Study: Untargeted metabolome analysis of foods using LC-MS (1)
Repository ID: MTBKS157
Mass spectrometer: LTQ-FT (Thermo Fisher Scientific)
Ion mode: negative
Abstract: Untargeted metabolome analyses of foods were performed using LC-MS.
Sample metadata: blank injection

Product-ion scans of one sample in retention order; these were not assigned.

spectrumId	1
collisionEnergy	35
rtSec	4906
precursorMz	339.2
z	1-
m/z  Abundance
169.8  2
183.0  23
184.1  5
197.2  1
211.0  1
253.1  1
267.2  1
275.4  3
277.3  2
295.4  5
311.3  2
321.3  100
322.1  2
323.3  16
339.3  3

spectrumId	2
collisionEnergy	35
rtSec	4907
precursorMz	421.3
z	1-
m/z  Abundance
220.8  5
223.1  8
251.5  5
253.6  2
262.3  4
278.3  1
299.3  2
305.1  8
317.1  12
320.8  6
322.0  6
323.2  9
325.4  25
329.2  3
332.6  2
334.9  5
338.3  3
339.3  35
342.4  2
353.1  7
355.6  1
357.4  85
361.5  4
375.2  11
376.7  4
377.3  5
386.4  2
403.3  100
405.4  5
421.1  5

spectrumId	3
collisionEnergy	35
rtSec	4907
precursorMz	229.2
m/z  Abundance
70.6  3
75.1  1
92.9  13
130.2  4
169.3  8
170.9  4
183.2  30
185.2  24
192.9  3
201.0  2
209.1  6
211.1  100
212.2  2
213.3  34
228.8  5

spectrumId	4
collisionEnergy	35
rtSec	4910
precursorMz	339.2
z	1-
m/z  Abundance
168.7  1
170.0  1
183.0  15
184.0  4
197.0  3
241.3  1
243.4  1
245.3  1
255.1  1
268.2  1
269.3  1
271.2  2
275.3  4
277.2  2
285.3  2
295.3  5
296.2  1
311.3  3
321.3  100
322.2  2
323.3  12
339.6  2

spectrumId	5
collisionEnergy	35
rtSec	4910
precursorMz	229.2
m/z  Abundance
93.1  3
137.0  2
142.8  2
161.2  1
167.2  2
173.4  7
183.1  40
184.9  12
185.7  2
201.0  4
209.1  12
211.1  100
213.1  15

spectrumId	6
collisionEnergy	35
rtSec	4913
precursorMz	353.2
m/z  Abundance
146.8  1
171.1  2
184.0  2
194.9  1
209.0  2
227.2  2
239.0  2
259.3  19
267.1  3
277.2  2
283.3  1
285.1  2
295.3  2
297.2  3
309.4  6
311.3  1
321.3  1
325.3  1
335.3  100
336.3  7
337.3  15

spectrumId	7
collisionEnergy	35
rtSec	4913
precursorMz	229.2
m/z  Abundance
76.9  3
92.9  13
131.3  3
135.1  6
139.2  5
154.9  4
157.0  10
159.4  10
167.0  5
169.2  21
171.1  5
178.9  4
183.2  35
185.2  17
187.4  2
193.2  5
197.4  2
198.9  9
211.2  100
212.8  12
213.5  3
229.0  1

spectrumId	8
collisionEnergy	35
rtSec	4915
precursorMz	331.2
m/z  Abundance
234.8  1
268.3  1
269.3  1
285.1  4
287.5  3
295.3  1
311.3  1
313.3  100
315.3  1

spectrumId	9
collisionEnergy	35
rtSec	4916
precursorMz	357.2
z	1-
m/z  Abundance
157.0  1
185.2  1
187.1  3
201.2  2
229.1  2
243.2  6
245.2  2
257.1  3
263.2  2
283.4  3
285.2  5
299.3  2
313.3  3
315.3  1
321.3  1
323.4  13
339.3  100
340.3  1
341.3  11
342.1  2

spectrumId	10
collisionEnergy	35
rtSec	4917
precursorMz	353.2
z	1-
m/z  Abundance
179.1  1
181.2  1
211.2  2
244.3  1
257.1  2
259.2  18
271.1  3
277.3  2
281.2  1
285.4  3
291.0  2
299.5  1
303.1  1
307.1  5
309.2  5
310.0  2
335.3  100
336.6  4
337.3  14

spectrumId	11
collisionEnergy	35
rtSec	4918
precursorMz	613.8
m/z  Abundance
199.0  6
285.5  9
296.9  6
355.3  10
372.3  17
375.1  10
383.2  16
384.4  11
419.2  9
428.1  5
499.0  11
501.0  16
501.8  10
517.4  20
519.2  15
523.2  33
524.2  18
531.2  7
537.0  21
537.7  14
539.0  17
551.6  81
552.8  5
555.3  10
567.0  100
568.1  77
569.3  27
570.3  32
577.1  7
579.3  22
588.5  32
595.6  7
596.6  44
598.8  37
612.0  30
613.8  8

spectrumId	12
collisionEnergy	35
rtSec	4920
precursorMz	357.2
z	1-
m/z  Abundance
185.2  2
213.1  1
215.0  3
229.1  2
243.1  1
257.3  2
263.4  2
269.4  2
271.4  2
285.3  3
295.3  2
297.3  2
299.2  5
311.1  2
313.1  3
315.3  1
321.3  2
323.3  13
339.3  100
341.3  13

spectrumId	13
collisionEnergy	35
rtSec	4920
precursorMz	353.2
m/z  Abundance
147.1  1
167.2  2
179.2  1
183.1  4
184.1  3
197.1  2
209.2  1
212.6  1
217.3  1
241.4  2
242.8  1
245.2  1
253.1  2
256.9  2
259.3  23
269.3  2
283.3  1
285.3  2
291.5  1
297.3  3
303.3  2
305.2  3
307.2  4
309.0  11
309.9  2
317.3  1
325.3  1
335.3  100
336.2  3
337.3  24

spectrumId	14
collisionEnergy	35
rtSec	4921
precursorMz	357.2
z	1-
m/z  Abundance
147.0  3
195.3  1
213.1  2
217.9  1
220.2  1
233.2  3
242.9  2
245.2  1
263.1  2
297.6  3
313.2  2
323.2  4
325.4  3
340.6  7
341.4  100
342.7  6
343.3  11
344.2  2
345.2  1

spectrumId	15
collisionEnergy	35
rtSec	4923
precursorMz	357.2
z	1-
m/z  Abundance
171.1  2
184.9  2
199.3  1
201.0  1
211.3  1
213.2  1
215.0  4
229.3  2
239.4  1
243.3  2
255.1  1
257.4  2
263.2  3
269.2  1
271.2  2
273.2  2
283.3  1
285.3  5
295.4  2
297.1  2
299.2  4
301.4  2
311.2  3
313.2  2
321.2  1
323.3  9
339.3  100
341.3  10

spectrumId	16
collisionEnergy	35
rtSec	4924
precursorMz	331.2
m/z  Abundance
251.1  4
269.4  2
285.1  2
287.0  1
295.3  4
313.2  100
314.0  1
315.4  3

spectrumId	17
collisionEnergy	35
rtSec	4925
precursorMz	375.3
m/z  Abundance
116.8  3
145.0  1
162.9  2
176.8  1
193.2  2
199.0  4
201.6  7
217.2  1
231.1  2
253.6  3
259.3  1
265.3  2
285.0  2
287.1  1
297.5  3
299.0  4
303.4  2
311.2  2
315.9  2
325.4  5
329.3  7
333.2  1
334.9  4
336.2  1
337.0  2
341.6  2
342.5  7
343.3  30
347.3  2
355.1  12
356.7  12
357.3  100
358.0  3
359.0  16
360.1  3

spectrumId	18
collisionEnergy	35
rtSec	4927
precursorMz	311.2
m/z  Abundance
170.0  5
181.3  1
183.0  96
184.1  17
196.9  9
198.1  4
211.1  4
212.2  3
213.1  1
214.0  1
225.1  4
226.1  4
228.0  2
237.5  2
239.1  6
241.0  2
243.1  3
247.3  10
249.3  8
251.3  2
253.7  3
256.2  1
261.0  2
265.0  2
267.3  23
269.1  2
275.2  1
281.4  2
283.3  2
293.3  100
294.3  6
295.2  2
311.2  24

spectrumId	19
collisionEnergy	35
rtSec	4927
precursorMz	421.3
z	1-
m/z  Abundance
157.3  2
171.4  2
205.2  3
227.4  4
268.8  3
279.3  3
284.8  4
319.1  4
325.3  32
329.3  2
339.3  35
341.4  1
347.2  6
352.9  8
357.3  53
359.0  8
374.7  5
375.7  7
377.0  9
377.8  2
380.0  4
383.3  1
385.3  18
386.1  6
389.3  18
394.9  4
403.2  100
404.3  4
404.9  3
411.5  1

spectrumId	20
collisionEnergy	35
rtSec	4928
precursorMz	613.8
m/z  Abundance
254.5  26
279.1  56
284.9  51
285.7  85
315.4  17
317.3  37
332.0  23
340.3  34
379.2  27
383.0  56
401.9  21
439.6  32
467.5  27
513.6  25
540.0  28
540.8  20
542.6  20
545.3  24
548.8  53
567.3  66
568.1  32
569.6  18
575.3  16
577.1  79
579.4  14
585.1  21
595.1  78
596.5  100

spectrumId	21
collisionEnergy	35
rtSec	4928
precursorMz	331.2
m/z  Abundance
171.1  2
285.0  4
295.4  4
304.0  1
313.3  100
315.3  8

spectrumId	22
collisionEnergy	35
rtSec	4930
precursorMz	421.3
m/z  Abundance
137.2  9
155.0  9
201.0  7
241.5  4
255.2  8
269.3  23
298.8  3
321.4  24
325.4  62
332.7  13
337.1  7
339.3  40
341.4  7
347.2  5
352.9  5
354.0  6
357.5  37
374.0  8
375.0  16
377.0  48
378.5  14
383.0  6
384.3  11
386.0  5
403.3  100
404.2  40

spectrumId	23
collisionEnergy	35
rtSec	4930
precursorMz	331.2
m/z  Abundance
269.4  1
285.2  2
287.1  3
295.2  1
313.3  100

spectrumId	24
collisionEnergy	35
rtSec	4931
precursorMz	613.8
m/z  Abundance
253.1  12
256.1  23
283.3  19
308.7  19
330.8  46
391.4  43
399.4  22
427.8  14
453.1  36
486.9  57
494.9  86
499.2  19
505.4  16
511.2  30
513.5  29
518.1  100
526.3  24
529.9  77
531.3  17
545.2  80
551.6  32
567.3  50
568.1  77
569.0  24
581.3  36
586.2  70
588.8  30
595.3  52
596.4  30
597.2  41
604.6  34
613.7  39

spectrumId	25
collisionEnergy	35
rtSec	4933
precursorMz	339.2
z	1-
m/z  Abundance
169.8  1
171.1  2
182.9  32
183.9  5
198.0  2
239.2  1
271.4  1
275.3  3
295.3  7
311.4  2
321.3  100
323.4  16
339.3  1

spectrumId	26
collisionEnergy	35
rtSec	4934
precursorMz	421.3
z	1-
m/z  Abundance
145.1  4
154.9  3
163.4  13
207.3  5
231.0  10
243.5  18
249.4  16
253.0  16
255.0  7
263.4  9
267.3  5
269.2  9
293.1  15
319.2  8
321.1  10
325.3  83
339.3  39
341.3  19
343.3  42
353.3  10
357.4  81
358.9  4
361.1  4
364.4  9
367.2  7
375.2  50
376.0  6
377.3  35
385.4  16
389.2  8
402.3  5
403.4  100
405.5  7

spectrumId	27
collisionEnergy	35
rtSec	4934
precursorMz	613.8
m/z  Abundance
246.1  24
251.1  14
259.2  19
284.0  11
295.4  7
311.1  24
319.3  25
325.1  13
357.2  59
383.4  46
386.6  26
393.3  34
485.3  27
486.3  51
514.1  32
517.5  14
527.8  100
541.3  66
542.7  88
546.0  76
553.3  34
567.4  59
570.4  73
577.5  29
580.1  22
594.2  68
595.0  93
595.8  79
596.6  20
613.5  47

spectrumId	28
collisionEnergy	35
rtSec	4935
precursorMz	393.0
m/z  Abundance
151.2  2
158.9  2
166.8  2
192.0  2
205.3  4
243.1  100
255.1  18
265.3  2
293.2  10
294.9  4
299.4  1
301.2  3
303.3  3
313.2  1
320.3  1
321.3  4
323.0  1
324.2  23
325.4  6
330.3  2
333.3  2
343.4  2
346.6  1
347.4  3
355.1  3
374.6  27
375.3  15
376.0  2
393.1  9

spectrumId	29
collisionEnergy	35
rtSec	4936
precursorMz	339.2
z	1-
m/z  Abundance
170.1  1
183.1  28
184.1  3
197.1  2
227.0  1
239.2  1
243.2  2
251.3  1
268.2  2
271.3  2
275.5  2
277.3  4
295.0  5
303.0  1
304.7  1
311.3  2
321.2  100
322.0  2
323.3  15
339.3  1

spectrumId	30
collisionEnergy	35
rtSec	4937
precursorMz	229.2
m/z  Abundance
86.9  4
123.1  2
131.1  4
145.2  3
147.3  2
167.2  14
183.2  39
185.3  10
191.0  2
193.5  7
201.3  5
202.9  2
209.1  13
211.1  100
213.1  10
229.1  11

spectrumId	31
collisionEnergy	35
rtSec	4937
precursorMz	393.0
m/z  Abundance
193.1  3
199.0  4
209.0  3
235.2  2
243.0  100
244.3  1
261.4  2
301.2  4
304.6  6
305.4  2
311.5  2
313.4  12
324.0  3
325.4  10
331.4  3
332.7  2
333.5  4
335.2  5
343.1  10
346.9  7
357.2  2
361.2  2
375.0  21
387.2  1
393.2  2

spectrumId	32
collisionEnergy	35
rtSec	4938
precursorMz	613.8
m/z  Abundance
225.2  12
256.0  18
267.3  8
282.8  50
291.1  23
301.2  36
325.2  23
341.1  35
344.1  6
346.0  8
355.4  17
391.1  11
395.4  48
398.5  11
442.0  14
445.6  45
502.3  14
509.2  13
521.3  10
540.4  7
545.4  21
551.9  18
566.4  19
567.3  15
568.1  61
568.8  20
569.6  57
570.2  15
577.6  18
579.4  61
584.4  11
587.9  10
594.7  17
595.9  100
609.1  29
614.0  20

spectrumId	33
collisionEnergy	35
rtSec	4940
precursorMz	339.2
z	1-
m/z  Abundance
169.9  4
171.1  1
183.0  22
184.2  3
197.0  4
225.3  2
239.2  1
240.4  1
251.1  1
267.1  1
271.3  3
275.4  5
277.0  3
294.3  1
295.4  3
321.3  100
322.2  2
323.3  20

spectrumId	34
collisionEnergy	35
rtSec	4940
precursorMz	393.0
m/z  Abundance
135.9  1
169.0  2
189.4  3
194.3  2
235.2  2
243.1  100
244.4  6
253.2  2
255.2  2
273.9  1
277.1  2
293.1  5
295.4  3
306.7  2
309.3  2
313.5  2
324.2  7
325.1  3
331.3  2
333.1  1
338.7  2
343.2  4
349.0  5
349.7  4
350.8  3
355.2  1
356.2  2
357.6  2
365.7  6
374.2  7
375.3  17
393.3  3

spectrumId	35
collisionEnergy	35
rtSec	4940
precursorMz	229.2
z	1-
m/z  Abundance
74.8  3
76.9  6
93.0  4
95.0  2
111.2  13
113.0  3
142.2  4
155.1  7
167.1  6
171.0  3
183.3  79
185.2  6
209.0  4
211.0  100
213.2  8

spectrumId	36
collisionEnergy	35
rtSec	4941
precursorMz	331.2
m/z  Abundance
287.2  4
313.3  100
315.3  3

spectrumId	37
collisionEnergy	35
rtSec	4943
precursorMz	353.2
m/z  Abundance
181.2  2
183.0  3
199.3  1
209.1  1
222.1  2
241.1  2
259.3  18
269.2  3
272.9  1
277.2  1
289.5  3
293.7  3
295.4  2
298.0  3
309.2  10
311.2  3
317.3  3
319.4  2
333.3  2
334.6  4
335.3  100
336.2  3
337.4  27

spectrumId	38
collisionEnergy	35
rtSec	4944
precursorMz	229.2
m/z  Abundance
92.8  2
113.0  2
125.1  4
128.9  3
130.3  8
140.9  3
143.0  3
153.1  4
155.2  3
160.8  4
167.1  3
168.8  7
170.9  22
181.1  3
183.2  57
185.1  27
193.0  2
209.1  7
211.1  100
213.0  14
214.1  16

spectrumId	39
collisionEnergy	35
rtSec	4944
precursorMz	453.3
m/z  Abundance
245.5  2
257.5  2
319.1  1
323.2  2
372.3  3
375.6  3
378.0  4
381.5  1
407.4  100
409.1  6
409.9  1
411.0  1
412.5  2
415.3  2
417.4  3
435.2  29
436.2  2
437.2  2

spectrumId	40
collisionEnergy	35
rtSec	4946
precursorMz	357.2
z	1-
m/z  Abundance
171.0  3
215.2  1
229.2  3
241.2  1
243.2  2
255.3  1
257.2  3
259.2  1
263.1  2
285.3  7
295.3  1
297.2  5
299.5  2
311.0  2
313.2  1
315.2  2
321.2  3
323.2  10
338.1  2
339.3  100
341.4  17
